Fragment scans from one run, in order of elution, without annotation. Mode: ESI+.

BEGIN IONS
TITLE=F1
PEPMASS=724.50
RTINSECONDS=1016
499.2302 19
558.2990 87
559.3032 30
560.2977 12
582.2979 26
610.1495 18
611.1438 34
612.1545 15
616.1794 56
617.1844 26
654.1378 43
655.1376 100
656.1329 49
657.1469 11
672.1351 12
673.1507 27
676.1257 11
692.0843 13
700.1330 13
701.1477 49
702.1450 26
722.1288 12
END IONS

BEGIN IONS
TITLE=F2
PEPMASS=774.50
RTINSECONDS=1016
184.0732 48
499.2266 6
542.3174 12
558.2946 45
559.3024 12
582.2936 11
616.1741 29
617.1761 11
737.4597 8
756.1765 4
757.5364 4
758.2335 8
758.5701 100
759.5763 44
760.2206 6
760.5811 26
761.2197 4
761.5807 10
762.5569 6
763.5067 7
767.4700 4
770.0950 4
END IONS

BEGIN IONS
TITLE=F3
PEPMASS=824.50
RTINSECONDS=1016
184.0728 9
499.2223 9
520.3391 10
521.3413 7
542.3199 35
558.2983 100
559.2958 33
560.3032 13
561.3016 9
566.3224 7
582.2946 15
583.3088 10
614.1910 12
616.1756 37
617.1778 18
618.2070 7
776.0589 10
806.5613 15
808.5857 10
811.5875 8
817.5206 9
821.5068 8
END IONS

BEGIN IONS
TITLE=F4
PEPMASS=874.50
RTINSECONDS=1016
483.2500 3
499.2218 6
500.2253 3
520.3439 11
521.3439 3
542.3242 40
543.3237 17
544.3384 5
558.2960 100
559.2977 31
560.2939 17
561.3010 3
566.3193 8
582.2985 22
583.2962 4
584.2942 3
616.1807 19
617.1785 7
618.1783 3
858.5327 3
865.5660 4
868.4890 3
END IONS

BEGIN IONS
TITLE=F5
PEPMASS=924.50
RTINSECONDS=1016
499.2184 10
520.3399 17
521.3343 6
542.3210 42
543.3286 14
544.3370 7
558.2984 100
559.2992 38
560.2918 16
566.3250 5
582.2903 21
583.2983 9
606.2891 5
614.1733 5
616.1752 22
617.1772 11
904.2333 5
915.9608 7
916.6046 6
917.6039 7
918.4711 8
922.0249 5
END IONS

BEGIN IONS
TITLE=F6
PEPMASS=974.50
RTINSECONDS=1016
499.2214 6
520.3388 44
521.3403 15
542.3197 32
543.3267 8
544.3381 5
558.2938 100
559.2972 37
560.2946 11
566.3246 7
582.2934 17
583.2993 7
606.2994 4
616.1779 21
617.1836 9
951.5870 5
963.4276 4
964.5644 9
965.2980 8
966.3730 4
969.4698 4
972.9396 4
END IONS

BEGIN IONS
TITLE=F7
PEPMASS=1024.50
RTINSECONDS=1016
499.2225 5
520.3415 100
521.3427 41
522.3516 5
542.3208 44
543.3268 13
544.3368 24
545.3351 5
558.2973 97
559.2968 41
560.2991 17
566.3240 8
582.2897 23
583.2932 7
616.1778 15
617.1810 7
623.4354 5
1006.5718 6
1011.4644 6
1014.6384 4
1021.6215 19
1022.6273 11
END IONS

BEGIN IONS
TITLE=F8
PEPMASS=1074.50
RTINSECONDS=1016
520.3367 9
542.3198 11
543.3215 5
544.3359 9
545.3439 4
558.2946 55
559.2973 18
560.2930 9
566.3215 3
582.2977 14
583.2917 4
616.1721 6
617.1765 4
1057.5779 4
1059.5835 3
1061.6466 45
1062.6575 25
1063.6707 100
1064.6769 61
1065.6771 24
1066.6761 8
1067.6531 4
END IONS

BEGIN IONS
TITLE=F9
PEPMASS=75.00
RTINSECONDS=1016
51.0227 3
53.0022 9
53.0385 6
55.0525 7
56.0491 4
57.0358 2
58.0648 3
59.0483 100
60.0523 7
60.0808 2
61.0286 11
69.0439 9
70.0382 2
70.0636 5
END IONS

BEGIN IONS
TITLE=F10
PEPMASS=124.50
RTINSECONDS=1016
57.0688 6
58.0663 56
59.0491 40
59.0733 10
65.0399 13
70.0652 6
72.0811 11
73.0671 11
77.0397 9
78.0337 6
79.0543 4
85.0688 4
91.0552 7
106.0667 5
108.0816 13
114.0899 14
118.0872 100
119.0901 7
120.0769 4
121.0297 21
121.0942 6
122.0964 8
END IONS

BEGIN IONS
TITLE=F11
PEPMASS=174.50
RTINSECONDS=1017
59.0492 17
107.0488 14
117.0671 18
129.0677 13
134.0744 14
135.0474 27
135.1076 34
144.0737 14
149.0255 60
150.0296 19
151.1147 14
153.1326 14
157.0801 14
158.1542 100
162.1153 33
163.0395 28
163.1276 24
167.0697 13
168.1021 14
169.0808 15
170.0956 26
171.1532 26
END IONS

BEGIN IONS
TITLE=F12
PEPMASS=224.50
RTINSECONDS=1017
77.0400 14
91.0544 23
93.0700 18
119.0867 14
121.0293 17
129.0685 18
149.0239 100
159.0680 29
165.0569 24
175.1524 19
177.0594 19
205.0925 25
205.1584 70
206.1644 20
207.1632 16
208.1524 26
211.1632 16
213.1048 21
217.1066 20
219.1792 14
220.1842 25
222.1160 18
END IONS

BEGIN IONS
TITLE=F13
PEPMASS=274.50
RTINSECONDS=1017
57.0682 4
117.0794 2
121.0288 4
135.1201 2
149.0233 100
150.0271 17
151.0291 2
201.0488 4
205.0889 6
206.0921 3
239.1548 2
255.1852 3
256.3004 8
261.1328 2
270.3166 15
END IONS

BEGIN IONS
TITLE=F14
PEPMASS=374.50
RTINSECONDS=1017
57.0677 13
59.0485 35
115.1102 14
119.0505 18
149.0226 52
173.1529 39
175.1338 14
221.1193 12
305.2517 11
317.2101 11
333.2099 16
343.2390 15
351.1881 13
353.2589 14
355.2575 16
357.2815 24
363.2410 14
365.2871 100
366.2891 18
370.2244 11
371.2460 14
372.3075 27
END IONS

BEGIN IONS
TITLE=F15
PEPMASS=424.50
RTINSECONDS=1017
119.0858 12
139.1114 13
185.1191 47
261.1890 12
321.2538 14
337.2508 15
339.2676 12
355.2600 30
357.2787 100
358.2879 22
373.2726 24
375.2977 22
389.2706 15
403.2469 36
404.2488 13
405.2724 15
407.2885 13
408.3131 29
409.3085 16
410.3284 19
421.2457 11
422.3231 15
END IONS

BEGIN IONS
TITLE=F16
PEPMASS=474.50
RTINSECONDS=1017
147.0689 9
184.0743 12
221.0873 14
306.2820 11
337.2771 100
338.2798 27
341.0228 18
342.0205 8
369.1241 7
429.0880 14
430.0883 7
431.0963 8
445.1244 18
446.1231 10
457.2353 12
460.2841 46
461.2982 23
462.3155 8
463.3139 8
464.2991 11
465.3012 7
466.3147 9
END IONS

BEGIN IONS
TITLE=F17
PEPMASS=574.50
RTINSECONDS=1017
86.0963 4
104.1072 27
184.0743 10
499.2246 58
500.2286 21
501.2256 11
507.2528 8
508.2518 3
520.3425 11
521.3470 3
523.2263 19
524.2279 7
550.3354 3
558.2958 100
559.2995 64
560.2987 37
561.3017 13
566.3248 17
567.3228 6
568.3430 38
569.3444 15
570.3426 4
END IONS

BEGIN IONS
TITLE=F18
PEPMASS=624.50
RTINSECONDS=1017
542.3232 3
544.3405 2
557.1650 7
558.1606 2
558.2955 10
559.2992 3
606.2976 5
607.3027 2
610.1912 3
612.1785 2
614.1829 9
615.1851 4
616.1772 100
617.1827 51
618.1821 18
619.1810 3
END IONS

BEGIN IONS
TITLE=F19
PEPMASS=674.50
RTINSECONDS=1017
557.1605 3
558.2961 6
582.2950 3
610.1469 8
611.1458 3
614.1880 7
615.1857 3
616.1793 100
617.1815 84
618.1860 12
638.1633 5
652.1325 2
654.1346 23
655.1372 8
661.1817 3
672.1471 6
END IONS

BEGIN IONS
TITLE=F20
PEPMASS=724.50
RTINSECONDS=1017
499.2191 13
558.2946 83
559.2947 20
560.2916 11
582.3018 22
583.2984 12
610.1371 11
611.1485 28
612.1389 15
616.1752 54
617.1740 24
648.0937 12
654.1332 34
655.1372 100
656.1331 52
657.1382 11
673.1415 25
674.1422 13
676.1094 12
701.1432 60
702.1371 36
722.1285 11
END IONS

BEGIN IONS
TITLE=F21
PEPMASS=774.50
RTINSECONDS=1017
184.0745 57
499.2224 5
542.3308 8
558.2946 48
559.2942 12
560.2960 7
582.2900 9
616.1768 26
617.1726 8
632.2369 4
737.4477 5
755.4290 4
758.2184 12
758.5695 100
759.2077 6
759.3868 7
759.5684 49
760.2291 8
760.5807 28
761.5873 11
762.3520 4
764.1184 7
END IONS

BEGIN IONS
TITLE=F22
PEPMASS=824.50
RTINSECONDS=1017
184.0745 10
499.2215 13
542.3202 34
543.3248 15
558.2948 100
559.2950 35
560.3010 18
582.2892 25
583.2968 10
616.1705 38
617.1785 22
654.1329 13
801.4221 8
806.0997 8
807.5616 15
809.5853 10
810.4757 9
811.6219 8
816.4750 11
820.5147 12
821.5307 8
822.5325 9
END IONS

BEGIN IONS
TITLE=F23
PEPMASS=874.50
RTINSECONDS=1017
104.1076 4
499.2197 12
520.3443 8
542.3207 36
543.3204 13
544.3308 8
558.2956 100
559.2960 35
560.2924 15
566.3170 8
578.1969 5
582.2932 22
583.2947 11
616.1726 42
617.1838 17
852.0458 5
855.5228 5
861.4327 5
862.4361 6
867.3719 6
871.4804 5
872.1901 7
END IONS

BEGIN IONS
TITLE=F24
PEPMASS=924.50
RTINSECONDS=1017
499.2263 8
520.3423 11
521.3407 7
542.3250 32
543.3336 10
544.3331 8
558.3011 100
559.3022 36
560.3071 13
561.2962 5
566.3200 5
582.3019 26
583.3016 10
616.1791 32
617.1880 12
655.1632 5
901.6116 6
908.5166 6
911.4482 5
912.4550 5
913.9937 7
921.5071 5
END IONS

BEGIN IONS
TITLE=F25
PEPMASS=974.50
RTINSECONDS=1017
499.2228 8
520.3365 43
521.3421 12
522.3408 6
542.3198 37
543.3194 10
558.2960 100
559.2994 28
560.2958 13
566.3254 6
582.2910 26
583.2949 6
584.3162 5
616.1776 23
617.1810 9
768.0163 4
954.5369 5
955.5957 6
960.4522 6
963.9742 5
964.3631 7
967.5115 6
END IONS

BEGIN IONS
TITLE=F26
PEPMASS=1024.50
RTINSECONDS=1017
520.3380 84
521.3408 32
522.3434 5
542.3221 32
543.3198 11
544.3359 13
558.2947 100
559.2971 32
560.2969 16
566.3218 11
582.2962 19
583.3031 7
616.1747 16
617.1773 7
623.4370 6
1004.4907 5
1004.6203 5
1008.4812 5
1019.6505 6
1020.6368 6
1021.6270 14
1022.6478 8
END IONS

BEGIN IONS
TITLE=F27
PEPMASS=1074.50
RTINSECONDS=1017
520.3425 9
521.3466 3
542.3245 13
543.3282 5
544.3406 10
545.3461 4
558.2976 49
559.3013 16
560.2961 7
566.3223 4
582.2989 10
583.2885 3
616.1808 8
617.1804 3
1059.5829 3
1061.6577 46
1062.6698 34
1063.4418 3
1063.6770 100
1064.6820 56
1065.6807 27
1066.6879 8
END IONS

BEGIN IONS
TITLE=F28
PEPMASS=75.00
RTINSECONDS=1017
53.0014 11
53.0372 4
55.0536 5
59.0485 100
60.0483 9
60.0797 11
61.0283 10
63.9977 3
69.0421 17
70.0646 5
72.0412 5
72.0806 5
73.0658 5
END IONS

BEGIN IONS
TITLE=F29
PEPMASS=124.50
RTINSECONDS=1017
58.0657 70
59.0502 51
59.0719 21
65.0382 11
70.0668 8
72.0811 7
73.0656 9
77.0383 14
91.0566 8
93.0339 9
93.0588 17
102.0420 7
106.0654 8
108.0776 17
109.0804 8
111.0813 8
113.1117 8
114.0921 16
118.0871 100
119.0883 15
121.0308 15
122.0977 10
END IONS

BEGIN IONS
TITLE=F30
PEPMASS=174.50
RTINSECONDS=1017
57.0704 13
95.0857 22
102.0928 14
105.0692 40
107.0499 14
117.0598 15
128.0644 13
133.0658 28
133.0983 14
135.0454 45
135.0990 13
146.0856 14
149.0249 49
150.0299 20
152.1463 17
157.0792 15
158.1532 100
163.1249 18
164.1483 15
167.0742 18
170.0970 19
171.1497 18
END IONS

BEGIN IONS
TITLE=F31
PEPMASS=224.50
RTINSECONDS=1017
77.0396 24
81.0697 19
91.0542 22
93.0705 19
119.0836 22
121.0662 24
129.0712 24
149.0245 100
151.1099 20
159.0659 44
165.0569 25
173.0879 20
177.1310 21
193.1490 21
205.1597 78
206.1616 23
207.1672 21
209.1494 34
217.1040 19
219.1772 26
220.1828 33
222.1182 22
END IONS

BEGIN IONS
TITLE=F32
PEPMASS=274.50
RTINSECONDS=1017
57.0685 3
121.0279 3
133.0963 2
135.1138 3
149.0219 100
150.0240 11
161.0967 2
201.0433 4
205.0842 7
237.1871 2
252.1444 2
253.2623 4
254.2587 2
256.2975 11
257.3031 3
270.3143 14
271.3164 4
END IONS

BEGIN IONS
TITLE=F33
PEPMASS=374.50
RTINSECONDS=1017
59.0486 41
119.0461 21
129.0532 16
149.0220 59
165.0894 26
173.1519 37
299.2024 14
317.2335 17
331.2463 31
333.2033 17
345.2361 17
349.2596 25
350.2990 17
353.1991 15
355.2607 18
356.0754 14
357.2811 33
365.1631 21
365.2872 100
366.2908 33
371.2264 15
372.3107 47
END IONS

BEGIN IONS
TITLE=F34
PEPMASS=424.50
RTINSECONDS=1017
149.0262 12
175.1080 12
207.0368 14
261.1841 13
337.2555 23
355.2660 32
356.2743 18
357.2794 100
358.2868 34
373.2753 30
375.2849 16
401.2668 12
403.2447 58
404.2502 19
405.2448 15
406.2749 12
407.2715 20
408.3102 27
409.3219 15
410.3203 21
416.3135 19
419.3204 17
END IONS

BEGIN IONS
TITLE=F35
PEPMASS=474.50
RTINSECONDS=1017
147.0667 13
184.0730 16
207.0333 8
221.0853 9
295.1037 8
337.2730 100
338.2769 23
341.0173 23
342.0200 9
369.1246 11
429.0876 12
430.0858 9
431.0887 8
445.1230 20
446.1152 10
454.3281 7
457.2313 10
460.2831 43
461.2879 22
463.3242 10
466.3237 10
467.2566 7
END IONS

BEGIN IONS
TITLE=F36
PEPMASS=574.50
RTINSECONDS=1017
86.0971 4
104.1070 28
184.0743 12
499.2240 56
500.2260 26
501.2242 10
507.2515 9
520.3431 10
521.3458 3
523.2237 20
524.2309 6
550.3250 4
558.2953 100
559.3004 71
560.2981 41
561.3022 13
562.2963 4
566.3240 18
567.3237 10
568.3404 38
569.3458 15
570.3519 5
END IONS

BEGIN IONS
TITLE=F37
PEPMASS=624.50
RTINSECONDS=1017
542.3248 2
557.1666 7
558.1662 3
558.2991 8
559.2998 2
606.2985 4
610.1847 3
614.1865 8
615.1857 4
616.1777 100
617.1838 79
618.1832 23
619.1864 3
END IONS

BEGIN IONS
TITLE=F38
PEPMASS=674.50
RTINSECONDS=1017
557.1655 3
558.2974 6
582.2938 4
610.1446 8
611.1483 3
614.1849 8
615.1882 4
616.1779 100
617.1822 63
618.1827 18
619.1725 2
638.1606 4
652.1376 2
654.1357 24
655.1359 8
661.1741 3
672.1385 6
END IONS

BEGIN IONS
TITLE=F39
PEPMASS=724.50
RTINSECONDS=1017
499.2239 13
558.2944 78
559.2939 20
582.2936 25
610.1425 10
611.1392 30
612.1481 16
616.1783 50
617.1821 19
648.0931 13
654.1190 39
655.1321 100
656.1353 47
657.1262 11
673.1426 37
674.1362 9
676.1151 10
692.0882 9
700.1304 11
701.1309 59
702.1364 29
706.1481 10
END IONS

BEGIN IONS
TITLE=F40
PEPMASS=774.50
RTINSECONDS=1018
184.0740 54
499.2335 9
542.3293 7
558.2966 58
559.2935 18
560.3058 11
582.3016 10
616.1747 41
617.1782 13
632.2150 5
737.4587 6
758.2267 12
758.4440 6
758.5663 100
759.2240 8
759.5728 58
760.2104 10
760.5809 33
761.5751 10
766.1241 5
768.1075 6
772.2097 5
END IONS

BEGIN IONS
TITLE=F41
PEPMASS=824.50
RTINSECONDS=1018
483.2540 7
499.2248 10
520.3401 14
542.3244 36
543.3273 9
558.2967 100
559.3044 36
560.2982 12
566.3283 7
582.2972 28
583.3070 7
610.1437 7
616.1767 37
617.1744 15
654.1401 11
806.5776 10
808.5839 14
809.6263 8
810.5734 10
811.6121 10
816.4891 9
821.5231 8
END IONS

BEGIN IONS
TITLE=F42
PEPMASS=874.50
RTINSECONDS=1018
483.2414 5
499.2295 8
520.3362 8
542.3244 43
543.3249 13
558.2975 100
559.2972 36
560.2985 14
566.3290 8
567.3290 5
582.3021 29
584.3130 5
606.2986 4
616.1747 40
617.1815 15
751.0520 5
854.1431 6
855.3519 5
856.5751 7
858.4811 5
861.4787 5
864.4441 5
END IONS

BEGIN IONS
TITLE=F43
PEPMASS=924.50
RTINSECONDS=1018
499.2220 9
500.2225 4
520.3386 20
521.3498 6
542.3206 36
543.3192 8
558.2955 100
559.2997 35
560.2958 14
566.3226 8
582.2906 17
583.3028 7
614.1927 4
616.1776 26
617.1841 13
900.5445 8
901.4166 7
903.4299 5
906.2688 5
910.2928 4
913.9885 6
915.9590 5
END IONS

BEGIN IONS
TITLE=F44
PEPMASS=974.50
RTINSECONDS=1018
478.2971 5
499.2219 5
502.3020 5
520.3413 61
521.3405 17
542.3188 36
543.3216 12
544.3255 8
558.2953 100
559.2988 42
560.2956 23
566.3195 8
582.2958 26
583.3038 10
616.1777 21
617.1747 5
951.5215 4
952.4315 4
964.2884 4
967.6455 5
968.6061 6
970.6438 5
END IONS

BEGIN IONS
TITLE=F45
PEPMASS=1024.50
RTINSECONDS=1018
520.3402 86
521.3424 31
542.3172 39
543.3229 11
544.3371 16
545.3439 7
558.2967 100
559.2985 36
560.2997 9
566.3199 7
567.3224 4
582.2888 28
583.2992 6
616.1638 20
617.1793 6
623.4448 6
1010.4622 6
1013.6188 6
1016.6134 8
1020.5945 6
1021.6212 11
1022.6369 8
END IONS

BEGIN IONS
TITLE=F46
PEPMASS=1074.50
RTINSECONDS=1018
499.2199 3
520.3406 10
542.3197 14
543.3182 4
544.3334 12
545.3461 3
558.2938 49
559.2988 18
560.2958 8
566.3246 6
582.2946 14
583.2958 3
616.1773 9
617.1739 4
1059.5997 4
1060.6036 5
1061.6614 41
1062.6644 26
1063.6738 100
1064.6730 57
1065.6830 19
1066.6837 8
END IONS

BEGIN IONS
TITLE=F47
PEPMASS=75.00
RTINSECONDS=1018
53.0012 14
53.0391 4
55.0523 2
56.0525 3
57.0352 3
58.0294 6
58.0651 2
59.0493 100
60.0501 12
60.0803 8
61.0311 8
65.0386 4
67.0586 7
69.0454 17
70.0662 5
72.0832 2
END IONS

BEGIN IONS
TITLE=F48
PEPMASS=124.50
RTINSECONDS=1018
55.0548 8
56.0513 6
58.0656 53
59.0497 34
59.0732 21
65.0392 24
71.0546 6
72.0801 11
73.0655 19
77.0395 9
79.0542 7
81.0688 7
91.0545 12
93.0345 14
106.0690 9
108.0784 6
109.0130 6
117.0668 7
118.0876 100
119.0910 7
121.0288 11
122.0997 8
END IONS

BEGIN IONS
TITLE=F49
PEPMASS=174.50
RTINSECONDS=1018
59.0482 23
65.0370 38
73.0634 31
77.0377 27
91.0529 38
93.0574 25
102.0895 27
103.0555 23
107.0480 45
117.0700 24
120.0804 32
133.0622 26
135.0436 68
135.0813 28
146.0852 26
149.0223 64
153.0685 25
158.1525 100
160.0748 28
162.1128 24
163.1291 33
170.1008 52
END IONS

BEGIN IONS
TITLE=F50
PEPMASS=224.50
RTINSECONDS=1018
77.0375 23
91.0521 19
93.0685 16
119.0852 16
121.0668 18
129.0676 23
133.0886 16
149.0242 100
159.0663 28
163.0764 26
165.0539 20
173.0859 17
175.1102 20
177.0561 26
193.1767 16
205.1584 65
206.1655 16
209.1529 17
217.1129 16
219.1674 19
220.1796 44
222.1128 17
END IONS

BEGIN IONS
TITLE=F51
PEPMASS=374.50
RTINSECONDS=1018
59.0496 25
119.0485 17
129.0523 15
149.0226 42
167.0351 17
173.1527 40
199.9287 12
215.1063 12
333.2035 19
334.2124 12
337.2355 14
347.2520 17
351.2050 15
355.0742 12
357.2781 23
358.2875 11
365.2897 100
366.2954 23
367.2491 13
371.2313 20
371.3123 16
372.3070 30
END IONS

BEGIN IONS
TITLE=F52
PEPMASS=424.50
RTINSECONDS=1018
133.0940 15
221.0848 14
221.1538 11
235.1573 11
275.1952 11
337.2532 29
339.2641 16
355.2613 53
356.2681 21
357.2781 100
358.2763 30
373.2713 20
375.2838 17
403.2491 29
404.2390 11
405.2430 22
408.3065 37
409.3008 14
410.3217 21
413.2799 15
419.2023 11
422.3306 13
END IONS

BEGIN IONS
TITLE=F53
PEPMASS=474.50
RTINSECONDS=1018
147.0638 11
184.0717 17
221.0848 13
281.0538 11
306.2802 10
337.2736 100
338.2751 26
341.0174 38
342.0180 13
369.1209 12
429.0875 22
445.1219 21
445.3266 13
446.1254 13
447.1102 10
453.2086 11
454.3390 12
460.2849 46
461.2925 25
462.2933 11
465.3297 33
466.3370 18
END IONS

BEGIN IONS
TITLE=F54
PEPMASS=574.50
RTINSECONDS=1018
86.0963 4
104.1062 25
184.0746 12
499.2243 56
500.2284 21
501.2261 10
507.2516 11
520.3421 11
521.3385 4
523.2250 20
524.2291 8
550.3321 4
557.2777 3
558.2958 100
559.3010 71
560.2988 36
561.3036 12
566.3248 22
567.3243 9
568.3398 35
569.3455 13
570.3442 4
END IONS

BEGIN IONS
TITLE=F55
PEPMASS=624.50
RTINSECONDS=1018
355.0701 2
544.3414 3
557.1606 8
558.1653 2
558.2952 8
559.2919 2
606.2955 4
610.1808 3
611.1826 2
614.1820 9
615.1828 4
616.1751 100
617.1790 57
618.1862 32
619.1807 3
END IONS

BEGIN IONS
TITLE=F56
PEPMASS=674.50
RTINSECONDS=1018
557.1597 3
558.2961 7
559.2895 2
582.2883 4
610.1410 6
611.1430 2
614.1783 8
615.1772 3
616.1744 100
617.1801 93
618.1843 30
619.1778 3
638.1580 6
652.1285 2
654.1325 22
655.1340 9
661.1729 3
672.1447 6
END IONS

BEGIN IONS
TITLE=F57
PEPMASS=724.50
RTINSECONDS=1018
499.2182 16
538.1272 11
558.2926 71
559.2944 23
582.2887 27
583.3026 13
611.1407 40
612.1456 16
614.1736 12
616.1771 78
617.1812 35
618.1831 11
654.1322 35
655.1352 100
656.1360 55
657.1537 15
673.1490 25
676.1091 12
700.1420 12
701.1475 51
702.1429 24
708.1425 11
END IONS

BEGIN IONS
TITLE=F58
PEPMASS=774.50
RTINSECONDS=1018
184.0729 50
499.2242 7
542.3174 8
558.2931 43
559.3004 15
560.3010 4
582.2900 9
616.1762 34
617.1746 11
634.2150 4
737.4719 4
754.4174 5
758.2114 7
758.5696 100
759.2227 10
759.5705 41
760.2329 4
760.5754 37
761.5884 9
763.4677 4
766.1097 5
768.5823 3
END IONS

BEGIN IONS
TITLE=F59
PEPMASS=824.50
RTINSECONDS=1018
184.0729 11
499.2238 11
520.3455 9
542.3190 23
558.2964 100
559.2974 33
560.2957 13
582.2932 17
583.3000 11
616.1805 49
617.1810 23
654.1315 16
766.0188 7
806.5635 17
807.5717 10
808.5801 21
810.6091 10
811.6097 11
817.4615 9
820.4981 7
821.5182 11
822.5460 7
END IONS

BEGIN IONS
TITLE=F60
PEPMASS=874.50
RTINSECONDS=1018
499.2208 6
520.3464 8
542.3216 44
543.3248 12
544.3381 7
558.2945 100
559.2998 37
560.2943 14
566.3187 11
567.3301 5
582.2873 30
583.3013 7
584.3029 6
614.1766 5
616.1754 31
617.1827 11
618.1808 5
856.5594 4
858.4416 7
859.4765 6
863.4367 4
872.5227 5
END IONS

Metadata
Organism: Homo sapiens
Acquired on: TripleTOF 5600+
Sample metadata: material: serum; method: SWATH positive mode; clinical group: NASH without carcinoma
Study: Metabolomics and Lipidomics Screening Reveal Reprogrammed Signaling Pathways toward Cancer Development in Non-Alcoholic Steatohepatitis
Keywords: NASH, HCC, Cancer, Metabolomics
